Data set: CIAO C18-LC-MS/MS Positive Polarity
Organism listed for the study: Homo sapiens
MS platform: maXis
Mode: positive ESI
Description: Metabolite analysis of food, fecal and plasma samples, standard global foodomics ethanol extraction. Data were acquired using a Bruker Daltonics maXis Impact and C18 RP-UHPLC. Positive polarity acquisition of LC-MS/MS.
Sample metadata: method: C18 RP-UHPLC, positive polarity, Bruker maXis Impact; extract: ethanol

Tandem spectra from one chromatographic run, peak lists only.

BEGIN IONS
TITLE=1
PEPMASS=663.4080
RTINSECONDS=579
663.408 999
123.040 104
607.348 71
329.155 65
184.072 61
255.119 46
181.084 43
209.077 42
197.076 40
195.098 39
341.159 39
137.055 38
123.079 37
193.084 35
661.335 28
211.092 28
343.173 27
239.124 26
END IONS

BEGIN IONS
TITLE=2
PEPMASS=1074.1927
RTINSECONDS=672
1074.192 999
309.279 551
310.282 97
133.085 35
622.030 24
569.316 24
283.258 18
177.110 17
353.309 17
569.405 16
89.059 16
1071.705 15
123.078 14
613.345 13
123.040 13
789.533 12
1071.214 12
1070.690 11
END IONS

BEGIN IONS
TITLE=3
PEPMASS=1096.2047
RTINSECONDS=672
1096.206 999
309.277 531
310.282 135
622.029 53
133.084 48
177.111 27
613.340 23
1093.722 22
525.292 19
569.409 19
1008.142 17
283.266 17
1094.222 16
89.061 15
701.484 15
123.080 14
613.419 14
569.312 13
END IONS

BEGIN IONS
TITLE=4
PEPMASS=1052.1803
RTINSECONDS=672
1052.178 999
309.277 491
310.281 127
622.030 48
133.085 42
283.265 33
311.286 24
569.314 24
89.059 21
177.113 18
1049.691 18
613.337 17
657.449 14
305.156 14
353.296 13
1049.518 13
613.423 13
375.199 13
END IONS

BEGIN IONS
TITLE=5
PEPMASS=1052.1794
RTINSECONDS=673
1052.180 999
309.278 485
310.281 117
622.028 53
133.086 36
283.263 24
177.112 21
1049.696 19
613.335 16
1049.216 13
569.312 13
89.059 13
1050.223 12
137.057 11
353.304 11
525.287 10
1049.178 10
569.404 10
END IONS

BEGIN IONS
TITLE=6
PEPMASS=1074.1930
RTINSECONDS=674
1074.191 999
309.278 500
310.282 99
133.085 42
283.262 28
353.304 24
622.025 20
657.454 16
613.341 16
570.317 15
1071.696 14
89.061 14
265.254 14
87.043 14
177.111 13
349.182 13
481.252 12
331.175 11
END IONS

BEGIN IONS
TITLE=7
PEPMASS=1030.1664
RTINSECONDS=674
1030.166 999
309.278 434
310.283 102
622.030 29
1027.677 26
133.084 24
1027.181 20
89.059 19
283.263 18
569.312 17
1028.187 15
177.110 15
311.285 14
353.307 12
331.173 9
131.069 9
349.183 9
525.290 9
END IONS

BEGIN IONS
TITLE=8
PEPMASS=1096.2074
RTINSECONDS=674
1096.204 999
309.277 479
310.282 94
622.026 49
133.085 36
177.111 28
569.311 25
1093.719 22
657.450 19
353.302 19
123.079 18
613.339 16
1008.639 16
311.287 15
437.236 15
701.477 15
1094.224 14
613.440 14
END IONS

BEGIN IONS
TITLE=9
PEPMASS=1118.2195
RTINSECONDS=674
1118.219 999
309.277 564
310.281 140
1115.728 43
613.344 34
525.291 30
335.296 27
622.032 27
133.085 27
569.311 26
657.454 26
177.112 24
701.396 24
89.059 23
311.283 23
1030.674 22
1030.157 21
134.087 17
END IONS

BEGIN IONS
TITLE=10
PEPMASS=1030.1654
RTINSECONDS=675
1030.164 999
309.279 439
310.282 99
133.085 32
569.315 18
89.059 17
622.028 15
177.114 13
1027.679 12
525.288 11
613.425 11
135.114 10
137.057 9
283.259 9
131.069 9
481.257 8
184.075 8
1028.183 8
END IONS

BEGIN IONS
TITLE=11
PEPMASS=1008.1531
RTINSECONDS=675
1008.152 999
309.279 401
310.281 105
622.031 44
133.085 31
283.261 26
177.112 18
525.288 15
311.288 14
89.058 14
569.314 12
613.340 10
265.255 10
1005.157 9
221.112 8
1005.674 8
437.240 8
123.080 7
END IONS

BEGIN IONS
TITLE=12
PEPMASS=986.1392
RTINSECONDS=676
986.138 999
309.278 416
310.282 110
133.084 29
283.263 26
622.025 19
177.114 19
123.079 17
89.058 17
525.294 17
139.072 15
265.252 13
137.057 13
97.065 13
135.117 12
255.119 12
983.662 12
481.258 11
END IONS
